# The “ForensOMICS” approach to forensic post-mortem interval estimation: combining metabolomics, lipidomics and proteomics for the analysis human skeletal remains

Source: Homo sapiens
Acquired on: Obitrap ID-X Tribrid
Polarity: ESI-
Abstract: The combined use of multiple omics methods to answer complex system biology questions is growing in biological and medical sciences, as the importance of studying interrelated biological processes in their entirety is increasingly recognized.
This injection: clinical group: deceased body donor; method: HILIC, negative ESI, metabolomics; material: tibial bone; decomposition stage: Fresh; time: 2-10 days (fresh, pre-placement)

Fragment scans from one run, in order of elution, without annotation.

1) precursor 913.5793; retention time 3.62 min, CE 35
94.979; 442
96.928; 464
108.898; 442
113.931; 574
115.113; 543
202.056; 675
255.103; 718
257.154; 999
258.156; 835
259.252; 720
302.129; 784
392.690; 802
411.274; 810
411.449; 978

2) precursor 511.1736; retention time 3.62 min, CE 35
74.952; 179
102.956; 716
104.897; 189
112.985; 320
238.930; 361
246.276; 169
259.196; 145
306.918; 235
312.347; 136
315.064; 299
333.072; 999
353.799; 144
354.835; 151
465.168; 714

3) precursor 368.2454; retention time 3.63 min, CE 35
156.997; 144
183.050; 169
199.045; 366
224.076; 455
252.963; 117
268.066; 253
296.096; 561
324.091; 999

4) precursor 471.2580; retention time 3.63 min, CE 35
75.108; 305
89.024; 999
90.934; 311
139.006; 319
228.780; 321
334.731; 320
373.855; 289

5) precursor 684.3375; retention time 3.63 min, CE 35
84.084; 240
92.878; 280
100.922; 261
112.985; 937
148.156; 293
162.828; 277
244.114; 350
311.761; 291
506.320; 999

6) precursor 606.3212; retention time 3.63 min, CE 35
76.102; 351
100.933; 505
129.975; 396
158.975; 999
183.095; 366
219.170; 443
358.286; 404
424.674; 486
485.026; 366
505.592; 441

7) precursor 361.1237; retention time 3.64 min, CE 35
61.988; 999
112.038; 88
277.306; 94
294.884; 86
345.817; 82

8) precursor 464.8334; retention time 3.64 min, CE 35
88.525; 134
92.172; 144
144.337; 144
150.634; 161
160.534; 148
173.402; 930
260.872; 999
328.859; 343

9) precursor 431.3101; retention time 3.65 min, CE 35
113.151; 802
130.860; 862
197.233; 999
253.745; 848
386.986; 832

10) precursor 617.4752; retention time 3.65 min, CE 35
146.180; 142
147.015; 129
223.982; 128
281.248; 258
378.173; 135
403.436; 178
481.297; 999
489.653; 148
571.347; 813
593.266; 145
617.475; 157

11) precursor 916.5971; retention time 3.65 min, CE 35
229.092; 121
263.813; 160
277.180; 237
338.366; 123
374.079; 130
390.914; 134
403.255; 129
403.343; 151
436.255; 134
463.527; 143
463.569; 154
472.140; 155
823.131; 149
916.597; 999

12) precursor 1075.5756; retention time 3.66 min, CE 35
104.923; 656
108.068; 447
191.862; 619
203.254; 660
239.039; 673
267.975; 999
540.401; 729
837.657; 870
980.339; 866

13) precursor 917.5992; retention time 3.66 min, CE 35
104.876; 300
117.101; 242
131.059; 313
199.086; 315
251.309; 357
282.221; 338
417.112; 401
489.821; 440
745.668; 417
917.598; 999

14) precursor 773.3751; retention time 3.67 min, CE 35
100.933; 834
115.920; 720
116.973; 402
144.166; 410
146.095; 429
158.974; 828
178.834; 440
208.013; 476
212.141; 520
260.102; 567
414.079; 672
463.286; 768
595.385; 999
727.480; 606

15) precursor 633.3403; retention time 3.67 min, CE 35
100.365; 91
101.675; 88
103.843; 88
122.179; 109
134.468; 98
143.772; 115
145.899; 100
173.408; 999
187.697; 111
197.624; 118
203.739; 91
406.981; 120
480.635; 95
523.192; 111

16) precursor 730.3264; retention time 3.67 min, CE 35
98.891; 186
100.933; 274
115.921; 242
143.103; 185
158.976; 585
189.092; 245
221.077; 195
326.855; 179
462.288; 999
467.371; 201
552.338; 778
594.386; 546
601.348; 191
684.434; 750

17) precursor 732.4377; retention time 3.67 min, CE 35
118.094; 307
131.144; 369
176.183; 484
274.233; 559
290.167; 433
379.292; 456
394.941; 531
472.757; 481
554.332; 789
569.081; 491
581.166; 516
597.533; 581
686.176; 528
686.428; 999

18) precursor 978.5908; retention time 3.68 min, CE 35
103.955; 444
109.966; 511
139.986; 613
140.024; 578
299.205; 741
313.228; 779
337.243; 765
426.156; 876
431.299; 784
446.724; 755
461.121; 820
538.878; 999
567.865; 839
958.779; 905

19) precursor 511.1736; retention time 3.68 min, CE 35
83.867; 191
86.954; 175
102.956; 620
112.985; 329
193.973; 235
238.931; 263
302.212; 201
315.060; 302
333.071; 999
388.849; 198
465.168; 782
487.255; 183

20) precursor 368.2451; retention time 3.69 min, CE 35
61.070; 95
79.918; 110
143.082; 90
183.050; 164
199.044; 194
224.076; 473
239.004; 102
295.975; 114
296.097; 492
308.229; 105
324.091; 999

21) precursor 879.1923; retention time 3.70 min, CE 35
104.873; 646
110.976; 636
133.077; 585
162.008; 860
232.810; 954
633.620; 927
697.669; 999

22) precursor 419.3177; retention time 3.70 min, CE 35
89.024; 999
93.070; 228
96.979; 227
105.850; 240
148.956; 481
152.094; 229
167.929; 233
201.933; 296
238.267; 265
284.816; 266
303.866; 314
353.154; 282
357.282; 709
378.035; 253

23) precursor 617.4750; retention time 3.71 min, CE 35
231.289; 101
249.063; 96
281.246; 349
303.826; 110
463.287; 118
480.295; 325
481.298; 999
571.347; 689
617.479; 125

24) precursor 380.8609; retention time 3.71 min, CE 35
76.991; 256
112.124; 328
149.017; 285
176.900; 654
244.886; 999
260.871; 309

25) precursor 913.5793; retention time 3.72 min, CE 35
108.890; 51
132.970; 68
209.753; 85
257.153; 325
352.797; 80
532.664; 93
605.382; 169
913.579; 999

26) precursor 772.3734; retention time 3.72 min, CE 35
100.933; 717
104.865; 164
110.065; 177
115.920; 469
117.978; 161
125.097; 211
125.862; 205
158.975; 708
194.114; 232
233.070; 249
308.086; 285
312.779; 277
594.382; 999
726.480; 556

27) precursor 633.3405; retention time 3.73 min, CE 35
79.093; 785
85.933; 792
262.936; 964
328.317; 999

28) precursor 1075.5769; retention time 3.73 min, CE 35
105.862; 416
144.185; 575
152.927; 539
153.094; 566
166.923; 699
209.950; 622
327.039; 721
433.317; 731
591.786; 780
685.075; 742
784.732; 999

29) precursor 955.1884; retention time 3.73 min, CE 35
98.902; 531
104.875; 520
158.835; 654
189.830; 764
218.780; 866
223.026; 936
467.273; 842
558.100; 999
627.938; 889

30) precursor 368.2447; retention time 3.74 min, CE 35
74.895; 147
183.049; 250
199.044; 358
224.076; 634
238.092; 212
268.065; 424
296.097; 737
324.091; 999
329.124; 164

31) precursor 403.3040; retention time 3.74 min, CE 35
83.898; 999
213.982; 963
307.048; 954
354.978; 988
384.853; 909
386.765; 893

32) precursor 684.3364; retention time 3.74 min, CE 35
107.131; 308
112.985; 957
117.062; 292
117.126; 287
129.127; 291
173.837; 290
233.884; 325
357.844; 366
506.320; 999

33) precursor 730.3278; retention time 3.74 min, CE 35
100.933; 481
104.847; 216
106.903; 183
115.921; 436
136.946; 178
157.847; 215
158.976; 669
174.089; 195
276.930; 187
462.288; 951
552.338; 999
594.382; 464
615.782; 209
684.436; 972

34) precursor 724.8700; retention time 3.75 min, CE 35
112.985; 999
220.251; 498
248.900; 480
248.961; 492
316.886; 731
350.652; 450
460.400; 436

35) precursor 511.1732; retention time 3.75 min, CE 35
102.956; 713
112.985; 360
238.930; 524
306.919; 225
315.061; 190
325.013; 175
333.072; 999
367.665; 180
465.168; 727

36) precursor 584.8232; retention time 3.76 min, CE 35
77.017; 340
94.050; 402
204.207; 454
244.887; 999
320.223; 397

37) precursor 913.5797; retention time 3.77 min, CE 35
110.024; 129
117.037; 142
126.053; 187
132.916; 143
140.061; 158
201.103; 175
212.099; 175
232.930; 172
257.154; 198
268.902; 183
628.149; 203
879.170; 233
913.580; 999

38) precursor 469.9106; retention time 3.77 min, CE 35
98.993; 309
129.975; 999
139.048; 281
185.041; 284
197.962; 354
330.359; 324

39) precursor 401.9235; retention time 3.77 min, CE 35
66.890; 314
76.027; 416
129.975; 999
137.915; 338
231.171; 319
234.859; 341
244.214; 313
369.236; 386

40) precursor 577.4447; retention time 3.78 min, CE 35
129.906; 79
150.094; 91
162.104; 183
219.174; 999
219.794; 79
273.099; 80
424.137; 84
436.310; 96
438.845; 84
444.738; 81
464.036; 81
504.249; 80
533.455; 517
577.445; 190

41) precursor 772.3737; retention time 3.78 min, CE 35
100.933; 651
115.920; 260
119.859; 224
129.849; 185
150.941; 210
158.974; 999
332.909; 253
373.804; 270
401.188; 263
462.287; 512
496.144; 287
590.546; 257
594.379; 725
702.401; 270

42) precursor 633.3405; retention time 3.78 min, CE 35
196.230; 925
206.178; 946
387.214; 999
390.390; 841
557.462; 906

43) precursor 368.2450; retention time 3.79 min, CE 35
79.901; 116
80.868; 164
156.998; 176
158.809; 122
183.050; 176
199.044; 440
224.076; 611
248.933; 113
254.050; 120
266.821; 124
268.065; 120
296.097; 616
324.092; 999
348.948; 127

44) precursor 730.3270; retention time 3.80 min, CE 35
100.933; 554
104.878; 350
115.921; 592
158.975; 660
311.867; 272
342.994; 286
349.042; 274
462.289; 870
464.253; 272
523.277; 297
552.338; 885
594.383; 590
659.083; 293
684.438; 999

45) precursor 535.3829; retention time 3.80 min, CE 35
82.068; 296
89.024; 999
158.974; 390
353.278; 344

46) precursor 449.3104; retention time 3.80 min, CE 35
66.884; 569
67.011; 553
104.920; 663
253.813; 661
407.350; 999

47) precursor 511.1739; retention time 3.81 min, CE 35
102.956; 553
112.985; 246
124.876; 141
155.157; 160
238.930; 441
314.885; 166
315.061; 280
333.071; 999
465.168; 715
501.940; 175

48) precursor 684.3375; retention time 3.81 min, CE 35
112.985; 999
133.858; 471
140.957; 479
158.993; 404
208.764; 494
360.932; 450
447.451; 496
463.255; 457
472.976; 439
502.056; 492
506.320; 836
559.479; 457

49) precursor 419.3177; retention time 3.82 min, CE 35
89.024; 999
106.880; 170
146.856; 172
148.956; 508
251.956; 200
357.282; 460
413.178; 183

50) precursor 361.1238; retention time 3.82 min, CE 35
61.988; 999
86.072; 65
121.099; 69
136.126; 71
331.663; 68

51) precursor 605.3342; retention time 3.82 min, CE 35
100.933; 909
112.985; 293
115.920; 512
131.923; 198
158.975; 999
194.001; 168
241.739; 160
346.913; 177

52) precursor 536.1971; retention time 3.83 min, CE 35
140.104; 335
208.110; 296
225.998; 461
244.090; 304
310.007; 316
358.095; 999
400.832; 305
490.192; 435

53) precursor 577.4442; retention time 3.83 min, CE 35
89.095; 575
97.055; 585
104.909; 742
114.963; 496
119.122; 584
156.192; 523
219.174; 999
223.901; 500
313.927; 518
323.260; 535
404.983; 507
454.016; 652
533.455; 763

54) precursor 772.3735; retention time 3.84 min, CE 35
100.933; 848
115.920; 311
145.038; 240
158.974; 999
184.095; 236
217.044; 312
271.324; 265
446.121; 274
462.284; 686
518.991; 293
551.671; 322
594.382; 846
726.474; 485
764.780; 286

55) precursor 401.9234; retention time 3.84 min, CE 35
67.942; 275
85.097; 281
98.127; 251
113.945; 285
129.975; 999
197.253; 261
213.001; 373
391.426; 346

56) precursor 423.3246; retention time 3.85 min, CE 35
65.985; 74
114.924; 73
166.040; 69
205.158; 636
235.166; 79
253.980; 73
260.277; 75
277.953; 75
292.026; 68
297.951; 69
366.031; 73
419.090; 81
423.324; 999

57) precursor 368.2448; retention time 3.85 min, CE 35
61.982; 109
63.996; 102
86.885; 99
156.998; 177
183.049; 134
199.044; 290
224.076; 501
227.100; 117
268.065; 235
296.096; 400
324.091; 999

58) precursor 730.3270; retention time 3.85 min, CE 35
83.002; 162
100.934; 718
112.986; 142
115.921; 317
158.975; 750
208.806; 182
239.936; 200
460.304; 182
462.288; 737
537.312; 166
552.339; 999
594.383; 433
684.436; 703

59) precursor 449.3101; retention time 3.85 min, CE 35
66.058; 611
104.979; 596
139.076; 999
178.896; 843
222.895; 610
243.998; 802
332.158; 645
341.305; 855
346.766; 706
348.759; 641
400.478; 642

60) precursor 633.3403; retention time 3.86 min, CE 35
84.967; 679
333.822; 749
599.307; 850
626.661; 999

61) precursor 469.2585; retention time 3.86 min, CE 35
67.914; 334
92.128; 345
104.937; 316
112.985; 574
187.799; 389
203.225; 346
262.973; 371
315.061; 455
333.072; 999
423.120; 753

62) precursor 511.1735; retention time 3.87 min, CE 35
91.016; 198
102.956; 999
112.985; 477
184.042; 211
209.176; 187
238.931; 237
306.918; 290
333.072; 857
376.660; 196
386.876; 189
419.326; 176
444.343; 207
465.168; 620
479.968; 187

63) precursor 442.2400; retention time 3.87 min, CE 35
107.011; 747
131.063; 910
180.134; 873
192.100; 807
195.904; 842
294.355; 922
328.855; 999

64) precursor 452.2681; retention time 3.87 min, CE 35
74.071; 984
89.101; 857
104.930; 937
233.971; 999
247.296; 821
282.329; 932
296.895; 846
436.951; 829

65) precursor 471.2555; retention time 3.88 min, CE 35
77.916; 759
88.900; 735
139.006; 999
154.032; 794
194.007; 793
280.325; 746
342.868; 784
396.880; 792

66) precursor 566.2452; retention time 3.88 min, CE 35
79.912; 74
100.933; 912
115.920; 687
145.141; 69
158.974; 999
213.960; 83
399.725; 84
499.409; 86

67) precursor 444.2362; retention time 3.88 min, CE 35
82.097; 881
104.961; 963
112.880; 856
174.854; 999
321.112; 952

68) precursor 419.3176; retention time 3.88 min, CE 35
89.024; 999
89.914; 219
113.138; 243
119.844; 256
148.956; 421
243.956; 208
289.780; 294
316.000; 234
357.282; 464

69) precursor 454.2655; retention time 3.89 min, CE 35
86.865; 748
112.985; 999
203.001; 806
279.069; 825
419.472; 797

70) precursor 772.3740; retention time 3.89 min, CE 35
100.933; 392
104.914; 225
115.052; 173
115.920; 326
139.888; 179
158.974; 999
270.016; 220
299.019; 237
320.724; 229
340.182; 242
376.723; 232
462.282; 546
594.379; 719
726.472; 320

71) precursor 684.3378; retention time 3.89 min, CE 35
98.033; 241
112.985; 999
140.837; 334
148.932; 246
158.975; 299
437.503; 310
437.711; 263
506.320; 442
549.334; 289
638.420; 391

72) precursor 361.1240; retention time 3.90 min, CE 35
61.988; 999
65.511; 64
103.685; 66
104.914; 84
119.717; 76
121.765; 66
121.858; 63
173.399; 124
173.406; 589
173.413; 118
173.756; 66
185.250; 77
190.742; 70

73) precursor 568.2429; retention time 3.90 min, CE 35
80.916; 92
83.910; 93
100.933; 417
101.933; 200
115.920; 210
116.921; 126
158.975; 336
159.975; 141
257.844; 97
283.162; 119
328.690; 98
391.232; 999
443.839; 106
523.330; 488

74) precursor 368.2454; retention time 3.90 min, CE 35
97.871; 123
101.992; 121
121.102; 119
125.055; 145
183.050; 168
199.044; 520
224.076; 638
226.105; 122
231.013; 150
247.161; 134
268.065; 347
296.097; 674
324.091; 999
360.694; 126

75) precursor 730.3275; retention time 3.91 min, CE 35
100.934; 686
123.125; 164
158.976; 470
259.766; 222
286.683; 167
328.927; 189
459.090; 197
462.288; 623
498.882; 173
547.813; 168
552.337; 501
594.384; 389
684.435; 999
707.697; 159

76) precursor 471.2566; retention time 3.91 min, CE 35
68.995; 754
84.023; 590
112.985; 999
116.016; 726
120.859; 611
158.125; 652
176.850; 858
262.331; 836

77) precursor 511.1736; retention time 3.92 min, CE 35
102.956; 999
104.914; 162
112.985; 247
120.029; 172
180.115; 184
219.068; 182
238.930; 402
306.917; 268
315.061; 187
333.071; 999
370.272; 166
439.929; 163
455.986; 171
465.169; 302

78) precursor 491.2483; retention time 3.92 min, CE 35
100.933; 999
115.920; 419
158.974; 911
215.999; 119
260.906; 114
275.710; 119
286.936; 110
331.266; 242
396.940; 107
416.311; 127
445.351; 278

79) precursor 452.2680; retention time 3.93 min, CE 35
98.072; 823
122.831; 967
390.075; 999
395.727; 915

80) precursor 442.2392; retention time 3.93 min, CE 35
91.012; 999
111.043; 918
187.044; 950
240.135; 883
243.727; 897
249.201; 872
302.757; 934
374.172; 905

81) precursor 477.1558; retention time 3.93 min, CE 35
149.994; 155
223.867; 172
226.842; 165
361.365; 166
477.156; 999

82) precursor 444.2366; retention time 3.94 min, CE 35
69.552; 156
75.941; 118
78.500; 108
88.338; 123
116.175; 118
142.262; 132
142.755; 124
160.279; 159
173.408; 999
187.674; 140
190.521; 135
206.106; 152
370.435; 133

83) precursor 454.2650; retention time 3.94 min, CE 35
112.985; 999
201.132; 656
250.124; 702
405.850; 630

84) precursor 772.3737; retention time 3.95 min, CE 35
100.933; 548
104.941; 311
115.920; 527
119.912; 204
126.140; 213
158.974; 999
282.253; 307
313.181; 277
334.815; 292
462.286; 339
470.721; 278
711.200; 367
711.519; 399
726.478; 368

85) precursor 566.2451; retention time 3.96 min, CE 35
87.887; 93
100.933; 987
100.999; 81
115.920; 429
141.828; 71
158.975; 999
223.188; 82
277.013; 75
556.137; 79

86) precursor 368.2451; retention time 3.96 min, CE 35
68.065; 136
75.005; 135
112.950; 122
199.045; 245
224.076; 659
268.065; 198
296.097; 552
324.091; 999

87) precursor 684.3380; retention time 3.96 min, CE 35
104.981; 359
112.985; 999
223.852; 243
228.216; 239
275.788; 273
432.913; 260
506.319; 438
567.365; 273

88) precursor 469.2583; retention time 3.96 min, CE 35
105.010; 383
112.985; 636
125.133; 420
251.055; 424
296.178; 422
333.072; 999
400.333; 389
423.121; 618

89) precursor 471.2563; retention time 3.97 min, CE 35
67.846; 123
71.289; 130
77.429; 114
116.704; 109
173.404; 999
176.331; 116

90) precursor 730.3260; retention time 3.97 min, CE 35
89.941; 283
100.934; 765
158.975; 341
251.112; 283
270.962; 309
337.885; 316
462.287; 999
552.337; 697
594.385; 575
684.433; 657
697.032; 290

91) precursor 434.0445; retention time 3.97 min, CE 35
66.457; 161
68.502; 147
71.451; 147
97.037; 163
147.296; 271
147.305; 426
147.314; 604
147.324; 253
147.332; 200
147.343; 146
147.555; 144
162.284; 150
173.408; 999
434.045; 460
